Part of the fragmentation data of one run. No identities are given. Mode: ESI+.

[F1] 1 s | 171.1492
55.055 80
72.045 722
83.086 131
89.071 999
171.149 661

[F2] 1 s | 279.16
50.338 47
65.457 279
113.414 49
115.164 45
116.385 53
125.295 46
139.269 47
140.710 48
142.594 45
149.023 999

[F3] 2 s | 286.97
63.886 999
118.891 58
139.006 248
174.961 88
197.931 61

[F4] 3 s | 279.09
57.071 46
71.086 69
149.023 999
279.093 281

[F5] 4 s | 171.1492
52.067 56
72.045 679
83.086 118
89.072 999
171.149 699

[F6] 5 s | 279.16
57.071 70
149.023 999
196.929 39
219.057 63

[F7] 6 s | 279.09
57.071 61
71.086 56
94.885 37
149.023 999
219.057 53
242.844 34
279.093 287

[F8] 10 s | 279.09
62.889 45
65.060 217
65.063 99
110.015 50
132.064 48
134.937 48
149.023 999
244.929 45
279.092 367

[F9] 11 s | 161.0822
68.050 377
79.030 105
93.045 688
95.061 139
96.045 329
119.061 133
120.056 996
121.064 387
134.072 110
161.082 999

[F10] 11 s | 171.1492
55.055 59
72.045 590
83.086 217
89.071 999
171.149 788

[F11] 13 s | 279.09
55.050 52
55.054 55
71.086 62
149.023 999
279.094 328

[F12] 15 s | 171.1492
72.045 757
83.086 232
89.071 999
171.149 840

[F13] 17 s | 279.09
57.071 50
65.042 44
66.030 55
103.083 46
149.023 999
219.057 78
279.093 325

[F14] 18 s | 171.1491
72.045 653
83.086 120
89.071 999
171.149 807

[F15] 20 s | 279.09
57.071 45
149.023 999
219.057 77
266.816 41
279.094 304

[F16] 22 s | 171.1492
72.045 718
83.086 88
89.071 999
134.991 50
171.149 676

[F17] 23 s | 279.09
60.926 55
71.086 57
149.023 999
219.057 69
279.094 272

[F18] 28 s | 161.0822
68.050 319
79.030 98
93.045 756
95.061 233
96.045 303
119.061 117
120.056 919
121.064 301
134.072 245
161.082 999

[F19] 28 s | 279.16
62.042 50
63.883 705
149.023 999
178.035 46
219.057 92

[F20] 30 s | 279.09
112.035 55
129.164 57
146.976 57
149.023 999
150.191 57
279.094 291

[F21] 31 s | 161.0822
54.035 135
68.050 316
93.045 510
95.061 187
96.045 239
119.061 223
120.056 760
121.064 318
134.071 131
161.082 999

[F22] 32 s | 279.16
71.086 51
149.023 999
219.056 64
264.736 45

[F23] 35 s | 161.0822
68.050 294
79.030 96
93.045 754
95.061 226
96.045 233
119.061 208
120.056 985
121.064 284
134.071 126
161.082 999

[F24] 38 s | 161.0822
68.050 322
92.050 110
93.045 596
95.061 138
96.045 131
119.061 137
120.056 763
121.064 404
134.071 112
161.082 999

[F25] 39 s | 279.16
65.843 229
93.295 51
102.932 47
113.400 48
136.743 54
149.023 999
179.397 46
192.689 50
202.309 45
273.486 42

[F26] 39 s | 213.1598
88.076 999
127.952 88
187.832 101
203.950 98
213.161 141

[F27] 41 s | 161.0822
54.035 143
68.050 283
93.045 649
95.061 180
96.045 195
119.061 177
120.056 714
121.064 276
134.071 194
161.082 999

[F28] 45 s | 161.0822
54.035 128
68.050 360
93.045 608
95.061 210
96.045 245
119.061 206
120.056 952
121.064 344
134.072 211
161.082 999

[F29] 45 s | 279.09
54.752 46
65.255 211
101.033 44
101.688 48
110.583 50
110.698 45
149.023 999
177.244 51
203.551 47
232.710 45

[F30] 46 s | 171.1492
72.045 704
83.086 110
89.071 999
171.149 814

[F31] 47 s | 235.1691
57.070 231
61.002 192
179.107 493
235.169 999

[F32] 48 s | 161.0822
54.034 80
68.050 514
93.045 851
95.061 227
96.045 286
119.060 293
120.056 999
121.064 228
134.071 206
161.082 997

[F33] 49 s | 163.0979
54.035 999
81.045 792
95.061 55
121.064 96
122.071 675
123.080 57
136.087 139
140.082 62
146.071 38
163.098 550

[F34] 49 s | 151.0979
67.030 80
68.050 95
69.045 142
109.077 138
110.072 404
110.084 80
111.079 999
124.087 141
134.071 93
151.098 983

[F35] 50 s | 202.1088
79.030 38
93.045 52
120.056 152
121.064 38
134.071 48
161.082 999
162.088 45
175.097 28
179.093 66
202.108 128

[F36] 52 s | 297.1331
109.065 331
147.080 337
149.096 431
161.060 515
163.039 944
187.111 416
192.962 418
205.086 999
221.117 336
233.117 355

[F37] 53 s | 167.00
61.011 284
78.014 161
79.022 421
134.920 641
139.000 165
141.016 142
142.967 557
143.967 161
152.930 189
157.011 999

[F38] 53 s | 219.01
61.011 306
134.956 661
150.951 453
152.967 233
157.011 663
158.014 133
159.007 999
178.946 116
192.962 531
219.010 104

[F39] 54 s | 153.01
61.011 225
63.007 176
72.938 134
79.022 437
101.014 431
109.011 646
111.969 244
123.008 999
141.016 179
148.977 150

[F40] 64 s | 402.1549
70.066 999
139.039 137
163.039 41
177.055 618
181.050 53
234.111 22
323.906 52
345.096 64

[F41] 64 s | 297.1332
131.086 297
149.096 999
159.080 268
159.117 336
187.111 592
215.106 611
233.117 569
236.984 474
261.112 270
297.133 307

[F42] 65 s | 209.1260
81.070 138
134.920 110
145.068 49
167.954 55
184.969 53
185.928 442
185.965 125
186.927 116
203.938 999
209.126 855

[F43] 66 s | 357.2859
96.081 158
114.092 842
131.118 287
209.165 211
227.175 999
244.202 550
322.249 120
339.275 118
340.259 337
357.286 466

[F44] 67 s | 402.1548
70.066 999
139.039 106
163.039 44
177.055 620
178.058 22
181.049 59
234.112 21
345.096 66

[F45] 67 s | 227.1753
69.070 47
79.055 19
96.081 223
113.108 40
114.092 147
115.076 18
139.009 19
167.003 52
209.165 109
227.175 999

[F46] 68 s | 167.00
61.011 275
79.022 225
88.953 87
134.920 427
139.000 200
141.016 165
142.967 423
143.967 100
152.930 135
157.011 999

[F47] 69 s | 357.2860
96.081 170
114.092 906
131.118 316
209.165 225
227.175 999
244.202 550
322.249 114
339.275 113
340.259 355
357.286 400

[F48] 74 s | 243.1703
67.055 22
84.960 27
85.065 347
113.060 237
114.092 999
115.095 36
131.118 134
208.133 30

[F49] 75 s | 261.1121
67.055 473
93.070 323
95.050 999
121.065 878
123.044 490
145.101 306
159.117 369
187.112 511
215.106 570
261.112 308

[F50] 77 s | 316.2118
84.081 47
85.065 100
102.092 58
115.039 79
123.117 55
159.065 268
176.092 249
216.123 999
217.127 52
316.212 178

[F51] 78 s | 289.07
123.044 999
124.048 29
139.039 287
145.028 29
151.039 50
163.039 402
187.039 56
197.060 27
205.049 88
245.045 64

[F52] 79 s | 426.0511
64.071 91
64.074 548
222.969 75
223.977 282
237.955 619
241.988 143
246.993 999
314.994 241
316.001 67
343.998 785

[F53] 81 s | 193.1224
57.034 191
81.070 335
109.065 920
119.086 402
135.080 216
137.096 216
147.117 345
151.112 442
175.112 980
193.122 999

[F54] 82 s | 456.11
64.060 999
149.060 130
173.962 109
174.969 114
185.961 258
215.972 266
234.989 155
277.053 103
295.064 106
337.073 119

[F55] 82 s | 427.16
111.044 752
135.044 925
137.060 737
153.055 999
161.060 689
173.096 675
175.075 831
201.091 779
203.070 689
229.086 716

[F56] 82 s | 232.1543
55.055 51
69.070 39
96.081 49
101.060 43
114.092 999
115.076 32
115.095 35
132.102 178
214.144 281
215.147 25

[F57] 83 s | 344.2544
96.081 50
114.092 999
115.095 25
131.118 183
214.144 30
227.175 317
228.159 120
244.202 127
326.243 140
327.227 113

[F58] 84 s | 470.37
114.092 999
131.118 209
209.165 468
227.175 905
244.202 484
322.248 333
340.259 448
357.286 447
453.343 256
470.369 417

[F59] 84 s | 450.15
129.828 84
219.827 77
241.991 82
266.737 75
273.762 90
310.052 88
450.144 999

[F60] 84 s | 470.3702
96.081 211
114.092 999
131.118 206
209.165 403
227.175 752
244.202 366
322.248 246
340.258 283
357.286 347
470.370 264

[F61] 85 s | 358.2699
96.081 123
114.092 999
132.102 122
209.165 121
227.175 368
228.159 722
245.186 353
340.259 127
341.243 190
358.270 214

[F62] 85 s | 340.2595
69.070 165
96.081 824
113.108 367
114.092 914
209.165 999
226.191 118
227.175 542
228.159 117
322.249 310
340.259 694

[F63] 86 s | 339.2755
69.070 20
96.081 115
113.108 33
114.092 326
131.118 27
209.165 79
226.191 43
227.175 153
322.249 23
339.275 999

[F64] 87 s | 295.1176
139.075 443
151.112 834
161.096 138
165.055 999
179.107 204
181.122 204
189.091 277
207.101 765
221.117 207
295.118 304

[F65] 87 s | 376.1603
109.065 225
137.060 279
145.050 910
151.112 186
155.070 697
189.091 246
207.102 431
217.086 289
263.091 246
295.118 999

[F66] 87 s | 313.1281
145.101 608
163.076 844
163.112 460
173.096 761
179.107 463
180.114 707
189.091 780
191.107 809
217.086 537
219.102 999

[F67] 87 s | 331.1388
109.065 562
137.060 403
145.050 999
147.081 347
155.070 430
165.055 390
175.076 513
189.091 449
207.102 532
217.086 432

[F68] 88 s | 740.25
287.089 463
288.092 94
319.115 263
320.118 59
337.125 48
363.105 38
381.116 999
382.119 257

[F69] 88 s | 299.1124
81.070 218
109.065 751
111.044 185
127.039 214
137.060 617
145.050 636
155.070 465
178.099 175
217.086 173
299.112 999

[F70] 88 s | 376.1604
109.065 230
137.060 286
145.050 999
155.070 686
189.091 225
207.101 391
217.086 294
263.091 260
295.117 949
296.121 274

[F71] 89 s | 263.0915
131.086 574
147.080 793
148.088 447
159.081 830
161.096 968
173.096 382
175.075 965
187.112 999
189.127 579
199.112 528

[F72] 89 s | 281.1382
81.070 448
109.065 999
121.065 619
121.101 681
131.086 526
137.060 491
147.080 625
189.127 567
217.122 577
281.138 510

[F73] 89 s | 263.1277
131.086 605
147.080 661
159.080 871
161.096 999
173.096 383
175.075 818
187.112 945
189.127 601
199.112 477
263.127 649

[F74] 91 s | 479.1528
63.989 640
185.042 165
214.813 49
317.099 62
371.110 290
417.154 60
433.146 82
461.142 666
462.142 87
479.152 999

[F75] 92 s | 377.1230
69.034 999
83.050 702
95.013 340
111.044 940
113.023 551
157.101 286
175.075 325
201.091 269
203.070 373
239.106 271

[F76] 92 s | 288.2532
62.061 313
69.071 96
84.081 73
102.092 450
128.107 31
148.133 56
184.169 372
188.164 232
202.180 335
288.253 999

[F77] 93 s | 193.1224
81.070 278
109.065 834
119.086 364
135.080 198
137.096 220
147.117 309
151.112 431
160.088 168
175.112 901
193.122 999

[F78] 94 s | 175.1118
61.011 28
105.070 38
119.086 127
132.958 33
133.101 53
134.956 27
147.117 151
157.101 38
160.088 224
175.112 999

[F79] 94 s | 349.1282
81.070 154
95.049 159
107.086 270
147.044 160
187.076 154
193.050 364
199.111 353
213.091 291
227.106 999
255.101 455

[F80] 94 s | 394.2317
146.973 6
266.184 302
267.189 8
376.221 8
377.207 23
394.231 999

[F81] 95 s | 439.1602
59.050 369
69.034 649
83.050 428
111.044 947
149.060 551
177.055 496
191.070 362
191.107 626
333.098 296
375.108 999

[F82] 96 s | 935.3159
185.042 51
317.099 26
371.111 75
417.156 39
461.142 260
462.145 27
479.153 999
480.155 109

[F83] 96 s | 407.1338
69.034 623
83.013 268
83.050 495
111.044 999
149.060 277
163.075 265
177.055 290
191.070 236
219.064 280
375.107 575

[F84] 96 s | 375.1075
69.034 523
83.050 467
111.044 999
137.060 225
149.060 205
163.075 225
177.055 242
191.070 246
219.065 328
375.107 710

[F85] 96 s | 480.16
185.042 256
337.019 87
371.110 477
372.113 214
417.113 101
417.153 119
433.147 152
461.141 999
462.145 515
480.155 533

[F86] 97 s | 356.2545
85.065 118
96.081 67
113.060 86
113.108 29
114.092 999
131.118 115
190.123 50
208.133 206
227.175 119
244.202 50

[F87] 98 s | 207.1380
95.086 999
107.086 202
119.086 234
121.101 169
123.081 725
147.117 155
149.096 599
161.133 243
189.128 229
207.138 264

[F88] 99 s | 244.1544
85.065 745
113.060 479
114.092 999
115.095 30
132.102 170

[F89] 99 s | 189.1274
105.070 117
119.086 242
133.101 122
147.080 196
147.117 211
161.096 98
161.133 286
171.117 181
174.104 259
189.127 999

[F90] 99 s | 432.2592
95.086 999
113.060 233
119.086 258
123.081 649
135.117 318
149.096 735
153.018 385
161.132 227
189.128 349
207.138 425

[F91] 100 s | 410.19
63.958 261
85.029 14
112.841 15
177.055 22
203.053 55
247.131 19
301.787 15
410.187 999

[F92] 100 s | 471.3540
114.092 999
209.165 410
227.175 505
228.159 807
245.186 509
322.248 286
341.242 381
358.270 488
453.343 312
471.354 425

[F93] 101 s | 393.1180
67.055 447
95.049 999
137.060 361
147.044 634
157.101 317
169.101 317
173.096 344
185.096 736
197.096 314
213.091 472

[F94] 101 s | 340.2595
69.070 166
96.081 831
113.108 351
114.092 871
209.165 999
226.191 120
227.175 513
228.159 117
322.249 295
340.259 683

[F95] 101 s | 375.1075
67.055 450
95.050 868
123.044 999
147.044 318
157.101 284
171.080 318
173.096 302
185.096 704
201.091 304
213.091 349

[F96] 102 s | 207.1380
95.086 520
107.086 564
119.086 787
123.080 612
137.096 818
147.117 999
149.096 472
161.132 796
189.127 509
207.138 815

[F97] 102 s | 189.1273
69.034 175
105.070 246
119.086 373
133.101 193
147.080 237
147.117 380
156.093 180
161.133 283
171.117 448
189.127 999

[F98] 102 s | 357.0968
159.080 340
185.096 999
196.088 352
197.096 367
199.076 477
213.091 615
225.091 318
241.085 359
255.102 359
311.091 384

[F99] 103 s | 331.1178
158.073 336
159.080 437
173.060 565
173.096 998
187.112 599
197.096 307
198.103 523
201.091 359
215.106 505
216.114 999

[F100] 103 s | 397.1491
95.049 999
109.065 499
133.065 500
137.060 910
147.080 678
157.101 496
169.101 479
185.096 640
197.096 575
213.091 728

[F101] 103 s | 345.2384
55.055 30
69.070 32
96.081 64
114.092 999
132.102 150
227.175 90
228.159 600
229.163 32
245.186 160
327.227 247

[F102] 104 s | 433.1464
63.922 30
89.060 355
133.086 61
433.149 999

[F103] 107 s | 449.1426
63.933 95
63.937 110
69.034 15
153.018 159
329.064 15
359.150 19
375.105 17
403.135 69
415.837 16
449.141 999

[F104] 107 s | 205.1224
93.070 245
107.086 307
121.065 292
121.101 175
135.080 250
135.117 237
159.117 393
163.111 204
177.127 999
205.122 711

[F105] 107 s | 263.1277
69.071 192
97.065 999
119.049 420
121.065 221
131.086 157
139.076 214
171.117 261
189.127 321
193.123 186
217.123 186

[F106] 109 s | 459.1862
59.050 298
85.029 855
89.060 999
111.044 453
121.065 296
149.060 403
181.086 402
187.075 558
237.075 508
269.102 857

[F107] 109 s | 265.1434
69.070 316
105.070 269
109.065 999
131.086 367
141.054 245
159.117 230
161.096 237
173.132 622
219.138 222
265.143 393

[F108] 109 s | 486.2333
96.081 47
114.092 999
131.118 47
209.165 48
227.176 329
228.159 211
228.179 45
244.202 90
323.144 37
340.258 148

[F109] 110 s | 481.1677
114.092 30
115.969 33
137.060 37
316.697 32
369.655 31
407.989 33
463.374 27
481.167 999

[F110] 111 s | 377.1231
69.034 441
83.013 683
95.050 470
97.029 578
109.065 424
137.060 481
161.060 426
177.054 479
189.054 789
359.112 999

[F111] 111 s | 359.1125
83.013 306
95.049 218
97.029 286
97.065 221
161.060 192
177.055 215
189.055 503
239.106 225
267.101 215
359.112 999

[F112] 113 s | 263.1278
63.921 601
131.086 793
147.081 714
159.081 844
161.096 914
187.112 999
189.127 900
199.112 563
217.122 550
263.127 855

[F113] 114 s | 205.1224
93.070 192
107.086 238
119.086 117
121.065 254
135.080 131
135.117 120
159.117 296
163.112 157
177.127 999
205.122 736

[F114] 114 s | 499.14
97.029 48
114.092 81
153.018 999
184.073 50
185.081 93
209.164 146
322.248 194
435.332 216
436.332 77
453.342 154

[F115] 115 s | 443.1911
69.070 260
89.060 322
97.065 277
109.065 734
133.065 999
149.096 280
187.075 528
189.054 322
191.071 376
221.081 307

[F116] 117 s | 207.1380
95.086 999
107.086 254
119.086 299
121.101 208
123.081 818
147.117 203
149.096 544
161.132 314
189.127 302
207.138 323

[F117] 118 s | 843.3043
63.924 128
389.156 39
433.147 999
434.149 126

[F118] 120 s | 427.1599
109.065 377
125.023 999
137.060 390
149.060 367
163.075 495
173.096 301
177.055 414
197.096 299
243.102 281
359.113 403

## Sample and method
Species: Euphorbiaceae
Mass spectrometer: Q-Exactive Plus
Preparation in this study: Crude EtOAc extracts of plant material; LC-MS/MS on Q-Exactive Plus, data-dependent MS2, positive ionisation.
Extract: ethyl acetate
Method: Q-Exactive Plus, ddMS2, positive mode
Setting: New Caledonia
Material: plant crude extract
Title: New Caledonian Euphorbiaceae part2
Accession: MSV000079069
